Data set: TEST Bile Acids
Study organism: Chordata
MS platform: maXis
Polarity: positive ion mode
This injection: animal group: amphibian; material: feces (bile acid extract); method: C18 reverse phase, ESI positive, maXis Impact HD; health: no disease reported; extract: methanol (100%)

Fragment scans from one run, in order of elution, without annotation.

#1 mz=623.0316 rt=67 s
MAJOR [over 30%]: m/z 477.9899, 540.0057, 558.0170, 623.0328
MODERATE [5 to 30%]: m/z 393.9702, 413.9776, 415.9724, 455.9873, 475.9940, 541.0106

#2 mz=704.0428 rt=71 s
MAJOR [over 30%]: m/z 644.0084
MODERATE [5 to 30%]: m/z 602.0169, 622.0183, 645.0017
MINOR [up to 5%]: m/z 582.0151

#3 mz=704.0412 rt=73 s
MAJOR [over 30%]: m/z 644.0084
MODERATE [5 to 30%]: m/z 517.9953, 527.6296, 582.0242, 602.0204, 622.0134, 639.9850, 645.0167, 662.0566, 685.9741

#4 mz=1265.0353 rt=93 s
MAJOR [over 30%]: m/z 644.0120
MODERATE [5 to 30%]: m/z 622.0198, 645.0142, 834.1402
MINOR [up to 5%]: m/z 570.8938, 642.9935

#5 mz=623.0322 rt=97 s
MAJOR [over 30%]: m/z 477.9892, 540.0053, 558.0165, 623.0322
MODERATE [5 to 30%]: m/z 393.9705, 413.9767, 415.9728, 455.9866, 475.9934, 541.0059

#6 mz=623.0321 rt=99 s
MAJOR [over 30%]: m/z 477.9888, 540.0054, 623.0322
MODERATE [5 to 30%]: m/z 393.9698, 413.9762, 415.9724, 455.9875, 475.9946, 541.0093, 558.0162

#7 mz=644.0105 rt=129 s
MAJOR [over 30%]: m/z 644.0112
MODERATE [5 to 30%]: m/z 206.9762, 442.6566, 597.9690, 602.0293, 603.0020, 606.7291, 637.1398, 641.0079

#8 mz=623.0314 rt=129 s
MAJOR [over 30%]: m/z 477.9892, 540.0063, 623.0316
MODERATE [5 to 30%]: m/z 393.9693, 413.9760, 415.9725, 455.9872, 475.9935, 541.0075, 558.0164

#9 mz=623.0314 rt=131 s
MAJOR [over 30%]: m/z 477.9892, 540.0064, 558.0165, 623.0317
MODERATE [5 to 30%]: m/z 393.9694, 413.9766, 415.9706, 455.9870, 475.9930, 541.0084

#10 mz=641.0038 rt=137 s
MAJOR [over 30%]: m/z 602.0184
MODERATE [5 to 30%]: m/z 266.9098, 540.0101, 603.0421, 641.0069

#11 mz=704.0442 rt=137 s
MAJOR [over 30%]: m/z 644.0137
MODERATE [5 to 30%]: m/z 213.1357, 602.0245, 645.0134, 685.9852
MINOR [up to 5%]: m/z 319.2178, 620.7006

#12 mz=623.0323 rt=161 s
MAJOR [over 30%]: m/z 477.9887, 540.0067, 558.0172, 623.0325
MODERATE [5 to 30%]: m/z 393.9702, 413.9781, 415.9727, 455.9868, 475.9938, 541.0079

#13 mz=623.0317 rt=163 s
MAJOR [over 30%]: m/z 477.9907, 540.0065, 558.0165, 623.0327
MODERATE [5 to 30%]: m/z 331.9536, 393.9703, 413.9771, 415.9734, 455.9866, 475.9930

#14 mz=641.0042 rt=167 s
MAJOR [over 30%]: m/z 602.0208
MODERATE [5 to 30%]: m/z 188.0116, 455.7931, 478.0083, 518.0038, 603.0158, 622.0362

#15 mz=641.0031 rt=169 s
MAJOR [over 30%]: m/z 602.0229, 603.0258
MODERATE [5 to 30%]: m/z 131.9799, 324.9645, 622.0410

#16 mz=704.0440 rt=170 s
MAJOR [over 30%]: m/z 644.0096
MODERATE [5 to 30%]: m/z 167.0493, 406.9482, 518.0018, 602.0276, 622.0340, 623.0334, 645.0113
MINOR [up to 5%]: m/z 646.0424

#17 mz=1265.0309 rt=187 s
MAJOR [over 30%]: m/z 644.0085
MODERATE [5 to 30%]: m/z 145.1018, 341.9451, 598.6079, 622.0328, 623.0316, 645.0113

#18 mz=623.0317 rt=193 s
MAJOR [over 30%]: m/z 477.9888, 540.0050, 558.0167, 623.0317
MODERATE [5 to 30%]: m/z 393.9706, 413.9768, 415.9718, 455.9874, 475.9940, 541.0081

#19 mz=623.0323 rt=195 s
MAJOR [over 30%]: m/z 477.9894, 540.0057, 623.0320
MODERATE [5 to 30%]: m/z 393.9699, 413.9761, 415.9718, 455.9867, 475.9923, 541.0099, 558.0176

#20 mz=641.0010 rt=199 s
MAJOR [over 30%]: m/z 602.0250, 603.0182, 641.0029
MODERATE [5 to 30%]: m/z 449.1397, 517.9944, 630.9940

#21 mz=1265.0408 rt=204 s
MAJOR [over 30%]: m/z 644.0114
MODERATE [5 to 30%]: m/z 245.0441, 622.0238, 645.0094
MINOR [up to 5%]: m/z 231.9554, 316.8868, 646.0275, 979.3795

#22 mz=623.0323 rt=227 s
MAJOR [over 30%]: m/z 477.9892, 540.0057, 558.0169, 623.0325
MODERATE [5 to 30%]: m/z 393.9707, 413.9762, 415.9723, 455.9894, 475.9931, 541.0092

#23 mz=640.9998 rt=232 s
MAJOR [over 30%]: m/z 602.0235
MODERATE [5 to 30%]: m/z 176.0698, 352.9585, 413.9754, 603.0366, 604.0354

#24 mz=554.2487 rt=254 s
MAJOR [over 30%]: m/z 554.2473
MODERATE [5 to 30%]: m/z 488.1717, 505.1751, 536.2334
MINOR [up to 5%]: m/z 148.0058, 389.1867, 487.1655, 500.2051, 502.2534, 518.2212

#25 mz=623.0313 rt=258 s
MAJOR [over 30%]: m/z 477.9882, 540.0061, 558.0164, 623.0319
MODERATE [5 to 30%]: m/z 331.9536, 393.9706, 413.9768, 415.9718, 455.9866, 475.9938

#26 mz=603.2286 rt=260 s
MAJOR [over 30%]: m/z 469.2394, 487.2520, 585.2159, 603.2256
MODERATE [5 to 30%]: m/z 421.2170, 467.2355, 470.2427, 488.2550, 549.2006, 567.2085

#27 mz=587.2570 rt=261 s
MAJOR [over 30%]: m/z 587.2546
MODERATE [5 to 30%]: m/z 491.3378, 569.2426
MINOR [up to 5%]: m/z 471.2782, 507.3023, 533.2213, 551.2385, 558.0194, 559.0253, 570.2505

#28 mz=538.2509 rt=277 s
MAJOR [over 30%]: m/z 538.2517
MODERATE [5 to 30%]: m/z 520.2397
MINOR [up to 5%]: m/z 131.9621, 340.8381, 463.2555, 474.0851, 502.2131, 521.2411, 522.2404

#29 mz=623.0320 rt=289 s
MAJOR [over 30%]: m/z 477.9887, 540.0056, 558.0167, 623.0319
MODERATE [5 to 30%]: m/z 393.9709, 413.9767, 415.9713, 455.9867, 475.9928, 541.0097

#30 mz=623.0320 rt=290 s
MAJOR [over 30%]: m/z 477.9899, 540.0062, 558.0176, 623.0320
MODERATE [5 to 30%]: m/z 393.9711, 413.9779, 415.9727, 455.9890, 475.9926, 541.0109

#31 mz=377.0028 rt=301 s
MAJOR [over 30%]: m/z 215.1783, 357.2792, 358.2821
MODERATE [5 to 30%]: m/z 149.1313, 161.1299, 175.1473, 181.1231, 195.1373, 201.1635, 229.1951

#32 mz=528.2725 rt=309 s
MAJOR [over 30%]: m/z 528.2731
MODERATE [5 to 30%]: m/z 520.2181
MINOR [up to 5%]: m/z 208.0659, 276.1266, 323.2659, 413.2994, 466.2997, 504.2407, 512.2264, 521.2126

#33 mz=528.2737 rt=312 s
MAJOR [over 30%]: m/z 528.2764
MODERATE [5 to 30%]: m/z 393.0883
MINOR [up to 5%]: m/z 203.1825, 264.9069, 439.1251, 526.2501

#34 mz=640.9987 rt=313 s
MAJOR [over 30%]: m/z 602.0248
MODERATE [5 to 30%]: m/z 373.9528, 520.2270, 598.1785, 619.9659, 638.1939

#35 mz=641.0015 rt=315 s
MAJOR [over 30%]: m/z 135.0038, 167.1457, 183.1702, 282.8463, 332.2202, 343.1317, 573.2764, 602.0214

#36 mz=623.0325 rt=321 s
MAJOR [over 30%]: m/z 477.9887, 540.0059, 558.0174, 623.0319
MODERATE [5 to 30%]: m/z 331.9540, 393.9715, 413.9764, 415.9717, 455.9878, 475.9933

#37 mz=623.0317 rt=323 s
MAJOR [over 30%]: m/z 477.9899, 540.0066, 558.0163, 623.0312
MODERATE [5 to 30%]: m/z 393.9704, 413.9774, 415.9705, 455.9873, 475.9941, 541.0087

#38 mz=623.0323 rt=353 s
MAJOR [over 30%]: m/z 477.9889, 540.0063, 558.0162, 623.0320
MODERATE [5 to 30%]: m/z 393.9703, 413.9784, 415.9721, 455.9869, 475.9921, 541.0083

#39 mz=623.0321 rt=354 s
MAJOR [over 30%]: m/z 477.9883, 540.0055, 558.0165, 623.0317
MODERATE [5 to 30%]: m/z 331.9530, 393.9706, 413.9778, 415.9720, 455.9869, 475.9918

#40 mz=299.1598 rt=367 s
MAJOR [over 30%]: m/z 95.0909, 131.9302, 149.9356, 158.1884, 186.2240

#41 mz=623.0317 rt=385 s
MAJOR [over 30%]: m/z 477.9898, 540.0057, 558.0163, 623.0322
MODERATE [5 to 30%]: m/z 393.9699, 413.9759, 415.9720, 455.9882, 475.9925, 541.0079

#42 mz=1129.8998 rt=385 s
MAJOR [over 30%]: m/z 359.2953
MODERATE [5 to 30%]: m/z 323.2741, 341.2799, 360.2974, 361.3080
MINOR [up to 5%]: m/z 149.1316, 169.1237, 191.1807, 342.2887

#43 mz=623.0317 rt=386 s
MAJOR [over 30%]: m/z 477.9901, 540.0061, 558.0166, 623.0320
MODERATE [5 to 30%]: m/z 393.9695, 413.9751, 415.9711, 455.9882, 475.9937, 541.0102

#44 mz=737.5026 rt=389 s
MAJOR [over 30%]: m/z 737.5053
MODERATE [5 to 30%]: m/z 184.0736
MINOR [up to 5%]: m/z 114.1071, 177.1104, 593.9874

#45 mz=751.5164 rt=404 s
MAJOR [over 30%]: m/z 751.5181
MINOR [up to 5%]: m/z 184.0719, 377.1956, 539.9975, 548.3542, 582.0291, 602.0161, 684.0256, 709.9756, 711.9067

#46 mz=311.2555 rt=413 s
MAJOR [over 30%]: m/z 311.2550
MODERATE [5 to 30%]: m/z 97.9684, 107.0891, 114.9678, 124.0869, 172.1748, 175.9948, 236.9090, 303.1849, 309.3231

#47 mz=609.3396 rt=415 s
MAJOR [over 30%]: m/z 609.3379
MINOR [up to 5%]: m/z 121.0326, 126.0570, 215.0278, 218.0453, 277.0220, 509.2680, 551.1763, 607.3350

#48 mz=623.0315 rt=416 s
MAJOR [over 30%]: m/z 477.9894, 540.0054, 558.0172, 623.0327
MODERATE [5 to 30%]: m/z 331.9532, 393.9709, 413.9758, 415.9714, 455.9863, 475.9939

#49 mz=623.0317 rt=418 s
MAJOR [over 30%]: m/z 477.9901, 540.0062, 558.0178, 623.0321
MODERATE [5 to 30%]: m/z 331.9547, 393.9707, 413.9778, 415.9733, 455.9862, 475.9919

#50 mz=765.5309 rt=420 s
MAJOR [over 30%]: m/z 765.5351
MINOR [up to 5%]: m/z 133.9756, 163.9687, 184.0756, 193.1945, 377.2544, 583.0478, 683.9779, 695.9943

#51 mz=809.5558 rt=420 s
MAJOR [over 30%]: m/z 184.0724, 809.5594
MODERATE [5 to 30%]: m/z 133.0872, 185.0736

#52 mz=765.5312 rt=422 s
MAJOR [over 30%]: m/z 765.5336
MINOR [up to 5%]: m/z 185.0863, 622.0272, 713.9513

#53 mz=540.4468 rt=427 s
MAJOR [over 30%]: m/z 133.0857, 177.1086, 327.2044
MODERATE [5 to 30%]: m/z 134.0914, 195.1193, 221.1403, 239.1458, 283.1733, 284.2997, 328.2098

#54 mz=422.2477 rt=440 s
MAJOR [over 30%]: m/z 119.0856
MODERATE [5 to 30%]: m/z 120.0908, 304.1744, 407.2182, 422.2477
MINOR [up to 5%]: m/z 305.1784

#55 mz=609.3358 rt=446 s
MAJOR [over 30%]: m/z 609.3396
MODERATE [5 to 30%]: m/z 283.2615, 607.4087
MINOR [up to 5%]: m/z 177.1204, 184.0669, 207.0238, 223.0635

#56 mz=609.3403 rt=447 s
MAJOR [over 30%]: m/z 609.3409
MODERATE [5 to 30%]: m/z 327.1576, 329.1753, 347.1886, 365.2054
MINOR [up to 5%]: m/z 309.1588, 348.1862, 349.1884, 364.2004, 607.3344

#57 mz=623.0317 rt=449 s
MAJOR [over 30%]: m/z 477.9891, 540.0056, 558.0157, 623.0321
MODERATE [5 to 30%]: m/z 331.9545, 393.9712, 413.9770, 415.9734, 455.9868, 475.9930

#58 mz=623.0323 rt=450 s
MAJOR [over 30%]: m/z 477.9895, 540.0065, 558.0152, 623.0320
MODERATE [5 to 30%]: m/z 331.9515, 393.9697, 413.9767, 415.9719, 455.9886, 475.9937

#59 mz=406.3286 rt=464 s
MAJOR [over 30%]: m/z 196.1120, 390.2218
MODERATE [5 to 30%]: m/z 119.0846, 197.1149, 391.2235, 392.2280
MINOR [up to 5%]: m/z 211.1327

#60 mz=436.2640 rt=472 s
MAJOR [over 30%]: m/z 119.0854, 318.1864
MODERATE [5 to 30%]: m/z 120.0885, 319.1859, 420.2333, 436.2619
MINOR [up to 5%]: m/z 302.1589

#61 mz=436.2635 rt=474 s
MAJOR [over 30%]: m/z 119.0859
MODERATE [5 to 30%]: m/z 120.0915, 302.1557, 318.1840, 420.2309, 436.2640
MINOR [up to 5%]: m/z 319.1880, 421.2343

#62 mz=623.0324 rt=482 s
MAJOR [over 30%]: m/z 477.9897, 540.0070, 558.0166, 623.0327
MODERATE [5 to 30%]: m/z 331.9548, 393.9731, 413.9770, 415.9713, 455.9861, 475.9938

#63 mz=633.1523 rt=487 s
MAJOR [over 30%]: m/z 357.0699, 633.1497
MODERATE [5 to 30%]: m/z 223.0656, 225.0468, 285.0146, 287.0030, 299.0605, 300.0627, 301.0579, 358.0761

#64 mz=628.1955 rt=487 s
MAJOR [over 30%]: m/z 223.0615, 225.0451, 299.0634, 355.0692, 356.0723
MODERATE [5 to 30%]: m/z 285.0096, 300.0609, 303.0205, 359.0284, 373.0829

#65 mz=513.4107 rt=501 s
MAJOR [over 30%]: m/z 513.4097
MODERATE [5 to 30%]: m/z 109.0655, 135.1159, 226.9697, 256.2690, 376.2539, 510.2513, 510.5875, 511.2943, 511.3587

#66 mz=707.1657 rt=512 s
MAJOR [over 30%]: m/z 707.1685
MODERATE [5 to 30%]: m/z 184.0724, 223.0653, 225.0426, 300.0617, 355.0696, 356.0755, 357.0671, 358.0620, 361.0219

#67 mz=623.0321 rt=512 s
MAJOR [over 30%]: m/z 477.9899, 540.0065, 558.0159, 623.0323
MODERATE [5 to 30%]: m/z 393.9714, 413.9759, 415.9726, 455.9871, 475.9949, 541.0093

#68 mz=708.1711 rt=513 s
MAJOR [over 30%]: m/z 184.0757, 708.1658
MODERATE [5 to 30%]: m/z 224.0632, 300.0751, 301.0556, 302.0626, 357.0738, 359.0572, 360.0320, 362.0322

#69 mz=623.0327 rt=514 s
MAJOR [over 30%]: m/z 477.9887, 540.0064, 558.0170, 623.0320
MODERATE [5 to 30%]: m/z 393.9702, 413.9778, 415.9720, 455.9881, 475.9936, 541.0096

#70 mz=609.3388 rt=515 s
MAJOR [over 30%]: m/z 609.3416
MINOR [up to 5%]: m/z 109.0939, 193.0530, 221.0413, 238.0723, 329.1579, 567.3182, 606.3956, 607.4144, 607.4826

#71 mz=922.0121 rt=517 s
MAJOR [over 30%]: m/z 922.0106
MODERATE [5 to 30%]: m/z 415.1779, 416.1814, 471.2387, 472.2408, 527.2990, 528.3082
MINOR [up to 5%]: m/z 529.3124, 563.2240, 676.3632

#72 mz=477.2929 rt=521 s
MAJOR [over 30%]: m/z 253.0435, 309.1027
MODERATE [5 to 30%]: m/z 147.1177, 254.0437, 271.0525, 310.1072, 365.1667
MINOR [up to 5%]: m/z 327.1144

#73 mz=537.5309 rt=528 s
MAJOR [over 30%]: m/z 282.2792
MODERATE [5 to 30%]: m/z 177.0688, 219.1659, 225.1591, 253.0445, 281.3013, 283.2825, 299.3013, 309.0985, 365.1737

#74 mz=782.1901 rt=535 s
MAJOR [over 30%]: m/z 184.0725, 782.1895
MODERATE [5 to 30%]: m/z 299.0572, 301.0559, 304.0226, 355.0707, 357.0668, 360.0281, 361.0267, 725.4724

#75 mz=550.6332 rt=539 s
MAJOR [over 30%]: m/z 550.6287
MODERATE [5 to 30%]: m/z 123.1139, 282.2794, 298.3545, 457.4706, 494.0078, 495.9985, 532.2711
MINOR [up to 5%]: m/z 136.1207, 362.9613

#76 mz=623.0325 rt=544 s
MAJOR [over 30%]: m/z 477.9908, 540.0065, 558.0159, 623.0323
MODERATE [5 to 30%]: m/z 331.9551, 393.9717, 413.9765, 415.9738, 455.9876, 475.9935

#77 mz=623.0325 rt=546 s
MAJOR [over 30%]: m/z 477.9897, 540.0068, 558.0168, 623.0333
MODERATE [5 to 30%]: m/z 331.9541, 393.9697, 413.9768, 415.9734, 455.9873, 475.9927

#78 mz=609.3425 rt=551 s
MAJOR [over 30%]: m/z 609.3412
MINOR [up to 5%]: m/z 98.9762, 125.0619, 177.1321, 282.2790, 308.2967, 310.3096, 311.3069, 327.3286, 607.3965

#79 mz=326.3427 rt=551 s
MAJOR [over 30%]: m/z 326.3411
MODERATE [5 to 30%]: m/z 116.1083, 284.3342
MINOR [up to 5%]: m/z 186.2257, 253.1035

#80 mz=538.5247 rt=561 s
MAJOR [over 30%]: m/z 264.2690, 282.2791
MODERATE [5 to 30%]: m/z 252.2690, 265.2734, 281.2920, 283.2808
MINOR [up to 5%]: m/z 536.6077

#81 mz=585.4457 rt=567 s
MAJOR [over 30%]: m/z 585.4473
MODERATE [5 to 30%]: m/z 121.0167, 371.9894, 558.0168, 583.4346, 583.4852
MINOR [up to 5%]: m/z 226.1053, 527.3887

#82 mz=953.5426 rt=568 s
MAJOR [over 30%]: m/z 563.2273, 564.2374, 619.2916, 675.3549
MODERATE [5 to 30%]: m/z 163.1105, 415.1777, 620.2922, 676.3575, 731.4099, 732.4215

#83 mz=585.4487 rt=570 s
MAJOR [over 30%]: m/z 585.4487
MODERATE [5 to 30%]: m/z 165.0957, 177.1268, 283.2827, 529.3826, 558.0198, 583.4928
MINOR [up to 5%]: m/z 280.2645, 413.9814, 485.3605

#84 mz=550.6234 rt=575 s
MAJOR [over 30%]: m/z 550.6275
MODERATE [5 to 30%]: m/z 109.1059, 137.1104, 261.1217, 287.2634, 288.2535, 298.3416, 494.0129, 548.0443

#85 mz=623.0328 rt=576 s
MAJOR [over 30%]: m/z 477.9896, 540.0070, 623.0322
MODERATE [5 to 30%]: m/z 393.9711, 413.9775, 415.9736, 455.9884, 475.9951, 541.0071, 558.0167

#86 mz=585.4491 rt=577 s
MAJOR [over 30%]: m/z 585.4500
MODERATE [5 to 30%]: m/z 283.2555, 529.3929, 558.0147
MINOR [up to 5%]: m/z 282.2823, 583.5016

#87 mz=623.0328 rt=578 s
MAJOR [over 30%]: m/z 477.9901, 540.0071, 558.0184, 623.0322
MODERATE [5 to 30%]: m/z 331.9533, 393.9703, 413.9769, 415.9740, 455.9882, 475.9954

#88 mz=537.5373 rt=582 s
MAJOR [over 30%]: m/z 282.2805
MODERATE [5 to 30%]: m/z 280.2596, 281.2949, 283.2831, 284.2848, 299.3055

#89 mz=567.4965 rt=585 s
MAJOR [over 30%]: m/z 282.2775, 310.3100, 567.4954
MODERATE [5 to 30%]: m/z 281.2980, 283.2819, 311.3137
MINOR [up to 5%]: m/z 309.3301, 312.3221, 564.6057, 565.4734

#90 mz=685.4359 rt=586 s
MAJOR [over 30%]: m/z 685.4353
MINOR [up to 5%]: m/z 683.5864

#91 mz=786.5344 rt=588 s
MAJOR [over 30%]: m/z 124.0869, 495.2646, 551.3289, 607.3906
MODERATE [5 to 30%]: m/z 123.0906, 125.0829, 496.2721, 552.3329, 608.3934, 663.4514

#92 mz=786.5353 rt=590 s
MAJOR [over 30%]: m/z 124.0867, 125.0828, 495.2622, 551.3274
MODERATE [5 to 30%]: m/z 496.2698, 552.3331, 607.3953, 608.3857, 663.4525, 664.4662

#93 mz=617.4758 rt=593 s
MAJOR [over 30%]: m/z 540.0051, 559.5159, 560.5172
MODERATE [5 to 30%]: m/z 204.9709, 291.9416, 475.9911, 477.9837, 558.0120, 614.5592, 615.5815

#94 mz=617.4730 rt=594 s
MAJOR [over 30%]: m/z 540.0059, 559.5146
MODERATE [5 to 30%]: m/z 239.1456, 393.9676, 413.9770, 455.9961, 475.9909, 477.9848, 560.5144, 615.5888

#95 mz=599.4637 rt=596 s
MAJOR [over 30%]: m/z 599.4600
MODERATE [5 to 30%]: m/z 152.9987, 194.1210, 226.9633, 340.3461

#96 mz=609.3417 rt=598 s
MAJOR [over 30%]: m/z 609.3376
MODERATE [5 to 30%]: m/z 259.1288, 282.0574, 308.2962, 569.3750
MINOR [up to 5%]: m/z 255.0553, 416.1249, 607.4186

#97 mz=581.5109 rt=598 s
MAJOR [over 30%]: m/z 581.5095
MODERATE [5 to 30%]: m/z 579.4956
MINOR [up to 5%]: m/z 157.1089, 221.0965, 283.2351, 369.2903

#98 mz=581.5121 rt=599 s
MAJOR [over 30%]: m/z 581.5111
MODERATE [5 to 30%]: m/z 579.4858
MINOR [up to 5%]: m/z 109.1036, 297.2520, 354.0187, 413.3213, 579.3678

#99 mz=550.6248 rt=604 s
MAJOR [over 30%]: m/z 107.0496, 149.0561, 163.1092, 219.1722, 282.2792, 550.6316
MODERATE [5 to 30%]: m/z 115.9689, 173.1599, 205.1161, 547.3727

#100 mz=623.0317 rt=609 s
MAJOR [over 30%]: m/z 477.9905, 540.0056, 558.0169, 623.0325
MODERATE [5 to 30%]: m/z 331.9516, 393.9700, 413.9773, 415.9727, 455.9852, 475.9956

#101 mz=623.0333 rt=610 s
MAJOR [over 30%]: m/z 540.0069, 558.0174, 623.0340
MODERATE [5 to 30%]: m/z 331.9518, 351.9614, 393.9711, 413.9777, 455.9880, 475.9947, 477.9900

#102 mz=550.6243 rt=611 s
MAJOR [over 30%]: m/z 550.6257
MODERATE [5 to 30%]: m/z 132.9811, 197.0730, 224.2412, 282.2802, 296.2852, 298.3495, 299.0676, 342.9202

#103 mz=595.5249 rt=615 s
MAJOR [over 30%]: m/z 595.5234
MODERATE [5 to 30%]: m/z 310.3100, 593.5158
MINOR [up to 5%]: m/z 162.0181, 311.3130

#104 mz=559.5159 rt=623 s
MAJOR [over 30%]: m/z 559.5197
MODERATE [5 to 30%]: m/z 557.4394

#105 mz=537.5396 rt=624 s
MAJOR [over 30%]: m/z 282.2805
MODERATE [5 to 30%]: m/z 256.2651, 281.2923, 283.2784, 299.3085, 310.3051, 323.1192, 349.1869, 413.2939, 497.2749

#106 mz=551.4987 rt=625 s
MAJOR [over 30%]: m/z 551.4991
MODERATE [5 to 30%]: m/z 282.2713, 369.3240
MINOR [up to 5%]: m/z 296.2596

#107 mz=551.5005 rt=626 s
MAJOR [over 30%]: m/z 551.5024
MODERATE [5 to 30%]: m/z 282.2791, 298.3480, 549.4894
MINOR [up to 5%]: m/z 101.0579, 107.9691, 140.0642, 330.0774, 350.1877, 425.2451

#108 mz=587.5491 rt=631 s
MAJOR [over 30%]: m/z 587.5447
MODERATE [5 to 30%]: m/z 200.1294, 399.1901, 585.4345
MINOR [up to 5%]: m/z 259.9610, 382.9890, 585.5307

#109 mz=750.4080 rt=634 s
MAJOR [over 30%]: m/z 709.3788, 710.3835, 711.3797
MODERATE [5 to 30%]: m/z 712.3808
MINOR [up to 5%]: m/z 713.3863

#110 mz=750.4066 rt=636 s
MAJOR [over 30%]: m/z 709.3791, 710.3831, 711.3807
MODERATE [5 to 30%]: m/z 712.3865

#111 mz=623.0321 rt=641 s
MAJOR [over 30%]: m/z 477.9915, 540.0077, 623.0344
MODERATE [5 to 30%]: m/z 393.9727, 413.9767, 415.9681, 455.9870, 475.9973, 541.0093, 558.0163

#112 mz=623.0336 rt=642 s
MAJOR [over 30%]: m/z 477.9890, 540.0065, 623.0317
MODERATE [5 to 30%]: m/z 331.9551, 393.9734, 413.9713, 415.9748, 455.9864, 475.9911, 558.0181

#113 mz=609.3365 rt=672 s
MAJOR [over 30%]: m/z 609.3408
MODERATE [5 to 30%]: m/z 559.9913
MINOR [up to 5%]: m/z 233.1173, 283.2674

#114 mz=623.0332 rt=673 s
MAJOR [over 30%]: m/z 540.0054, 623.0332
MODERATE [5 to 30%]: m/z 331.9549, 393.9723, 413.9771, 415.9732, 455.9867, 475.9871, 558.0208, 621.4149

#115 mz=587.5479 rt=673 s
MAJOR [over 30%]: m/z 587.5493
MODERATE [5 to 30%]: m/z 587.3657, 587.4555

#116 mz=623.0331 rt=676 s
MAJOR [over 30%]: m/z 477.9944, 540.0074, 623.0352
MODERATE [5 to 30%]: m/z 331.9574, 393.9700, 413.9761, 455.9866, 475.9942, 541.0090, 558.0169

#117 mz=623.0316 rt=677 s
MAJOR [over 30%]: m/z 475.9885, 477.9909, 540.0057, 623.0289
MODERATE [5 to 30%]: m/z 353.9506, 393.9780, 413.9769, 455.9886, 558.0161, 621.4285

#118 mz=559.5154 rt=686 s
MAJOR [over 30%]: m/z 559.5151
MODERATE [5 to 30%]: m/z 105.0295, 171.0377, 206.0793, 293.9206
